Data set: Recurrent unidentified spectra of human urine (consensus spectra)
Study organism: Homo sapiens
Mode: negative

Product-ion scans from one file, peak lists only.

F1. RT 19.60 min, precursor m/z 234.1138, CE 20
116.0715/1000
234.1134/57

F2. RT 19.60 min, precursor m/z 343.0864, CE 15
343.0860/1000
343.2120/26
343.1760/12

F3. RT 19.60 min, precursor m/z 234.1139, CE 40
116.0716/1000

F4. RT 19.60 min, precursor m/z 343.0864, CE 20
343.0860/1000
229.0178/21
79.9573/15

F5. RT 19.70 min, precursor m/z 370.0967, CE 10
370.0966/1000
369.2286/6

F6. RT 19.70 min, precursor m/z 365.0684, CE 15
365.0680/1000
113.0243/5

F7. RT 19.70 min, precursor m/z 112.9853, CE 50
68.9954/1000

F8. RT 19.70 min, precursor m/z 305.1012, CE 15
305.1010/1000
261.1112/131
174.9561/86
165.0533/19
191.0690/13
203.0690/8

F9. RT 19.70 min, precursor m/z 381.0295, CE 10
381.0290/1000
381.1378/21
381.1918/14
381.2286/8

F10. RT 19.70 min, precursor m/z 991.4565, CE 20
495.2239/1000

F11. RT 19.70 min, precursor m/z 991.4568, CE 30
495.2239/1000
193.0353/85
113.0243/35
517.2061/22

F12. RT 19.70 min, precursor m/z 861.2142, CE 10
861.2122/1000
411.1291/203
433.1109/140
449.0829/85
405.1762/69
434.1138/66
685.1802/63
625.1074/52
412.1324/51
464.0403/45
449.2011/22
175.0235/8
448.0956/7

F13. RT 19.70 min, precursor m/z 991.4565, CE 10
495.2237/1000

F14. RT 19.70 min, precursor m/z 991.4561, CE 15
495.2239/1000

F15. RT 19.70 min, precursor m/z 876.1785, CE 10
464.0404/1000
876.1766/383
465.0456/237
433.1109/135
640.0724/93
463.0521/23

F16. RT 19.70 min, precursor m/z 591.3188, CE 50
124.0754/1000
120.0805/885
245.1649/333
253.1700/236
134.0961/203
243.1492/102
219.1491/101
259.1805/92
291.1703/92
122.0961/88
247.1805/86
121.0838/78
125.0787/68
59.0124/64

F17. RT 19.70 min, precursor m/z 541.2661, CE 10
541.2653/1000
540.2530/6

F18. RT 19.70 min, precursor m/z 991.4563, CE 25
495.2239/1000
443.1747/24
449.1307/23
193.0355/22

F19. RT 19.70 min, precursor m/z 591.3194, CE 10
591.3183/1000
547.3281/44
548.3332/10

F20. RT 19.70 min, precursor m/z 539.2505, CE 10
539.2497/1000

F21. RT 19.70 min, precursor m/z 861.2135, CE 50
287.0587/1000
361.0592/961
291.0538/874
289.0744/841
321.0643/723
305.0693/640
72.9913/514
113.0226/426
315.0538/419
85.0277/393
317.0693/387
275.0587/359
301.0744/353
333.0642/341

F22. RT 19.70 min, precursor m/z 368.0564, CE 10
368.0555/1000
288.0991/31
224.0619/11

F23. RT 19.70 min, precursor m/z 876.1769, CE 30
348.0283/1000
403.9665/884
361.0362/763
290.0229/490
464.0394/410
349.0350/390
465.0461/277
184.9520/227
257.0778/223
113.0221/216
287.9555/179
227.9339/168
317.0464/157
405.0261/135

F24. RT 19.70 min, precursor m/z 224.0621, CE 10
224.0619/1000

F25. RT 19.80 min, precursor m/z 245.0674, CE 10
245.0673/1000
245.1396/51
245.1553/12

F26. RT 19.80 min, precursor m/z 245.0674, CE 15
245.0673/1000
96.9600/16

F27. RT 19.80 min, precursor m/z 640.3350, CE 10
640.3339/1000

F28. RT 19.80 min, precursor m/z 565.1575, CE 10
565.1563/1000
337.0776/16
266.9595/13
222.9690/6

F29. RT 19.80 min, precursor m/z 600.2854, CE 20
600.2848/1000
96.9594/24

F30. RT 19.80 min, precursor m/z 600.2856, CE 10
600.2851/1000

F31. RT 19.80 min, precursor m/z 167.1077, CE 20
167.1077/1000
138.9293/31

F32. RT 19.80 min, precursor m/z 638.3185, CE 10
638.3180/1000
637.3140/8
638.1905/5

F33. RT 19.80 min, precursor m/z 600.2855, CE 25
600.2849/1000
96.9595/134

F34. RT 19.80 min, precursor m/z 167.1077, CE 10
167.1077/1000
138.9293/9

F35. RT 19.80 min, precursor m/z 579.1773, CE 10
579.1765/1000
511.1619/53
276.9875/10

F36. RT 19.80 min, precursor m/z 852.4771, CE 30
541.2658/1000
542.2696/90
543.2727/82
383.1539/57
113.0243/40
75.0085/20

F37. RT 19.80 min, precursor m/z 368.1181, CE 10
368.1179/1000
368.1730/50
368.2144/20
368.2505/6

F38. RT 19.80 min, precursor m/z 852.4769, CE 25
541.2658/1000
542.2692/98
543.2726/81
383.1536/46
113.0243/25

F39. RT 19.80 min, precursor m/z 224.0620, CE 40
96.9600/1000

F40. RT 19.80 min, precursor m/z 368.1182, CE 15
368.1178/1000
368.2141/17
368.1729/13

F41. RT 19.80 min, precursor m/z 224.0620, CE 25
224.0619/1000
96.9600/524

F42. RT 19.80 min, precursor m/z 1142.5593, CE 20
600.2853/1000
541.2663/73
601.2891/34
383.1541/32
602.2872/23

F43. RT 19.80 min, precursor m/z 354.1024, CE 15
354.1020/1000
274.1452/8
165.0921/6

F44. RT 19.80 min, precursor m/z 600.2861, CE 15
600.2852/1000

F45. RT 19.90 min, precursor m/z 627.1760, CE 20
187.0057/1000
188.0093/51

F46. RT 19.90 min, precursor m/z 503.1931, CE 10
503.1924/1000
503.2467/9

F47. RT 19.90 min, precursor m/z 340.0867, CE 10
340.0863/1000
260.1294/28

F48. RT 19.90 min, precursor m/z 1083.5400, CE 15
541.2658/1000

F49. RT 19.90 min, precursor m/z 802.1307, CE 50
187.0052/1000
107.0483/181
79.9554/62
188.0087/49

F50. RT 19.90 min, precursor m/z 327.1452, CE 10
327.1450/1000
193.0352/5

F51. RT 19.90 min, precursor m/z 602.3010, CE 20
602.3000/1000
426.1949/12

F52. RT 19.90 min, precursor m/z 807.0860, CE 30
187.0053/1000
397.0020/266
188.0089/57
398.0049/27
189.0010/21

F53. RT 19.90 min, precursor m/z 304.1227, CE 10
304.1223/1000
174.9557/8

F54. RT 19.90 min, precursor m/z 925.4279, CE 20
383.1537/1000

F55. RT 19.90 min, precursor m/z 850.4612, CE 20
541.2658/1000
551.2866/50
525.2709/42

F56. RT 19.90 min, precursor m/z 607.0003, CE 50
187.0057/1000
107.0488/281
79.9559/102
188.0093/48
80.9637/34
367.1288/27

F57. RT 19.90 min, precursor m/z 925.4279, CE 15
383.1537/1000

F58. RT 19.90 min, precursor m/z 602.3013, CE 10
602.3003/1000

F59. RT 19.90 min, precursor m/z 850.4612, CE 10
541.2657/1000
640.3704/81
684.3608/52
551.2865/44
383.1538/43
581.2970/26
525.2707/22

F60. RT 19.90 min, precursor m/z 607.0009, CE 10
397.0028/1000
187.0062/118
398.0059/112
607.0004/66
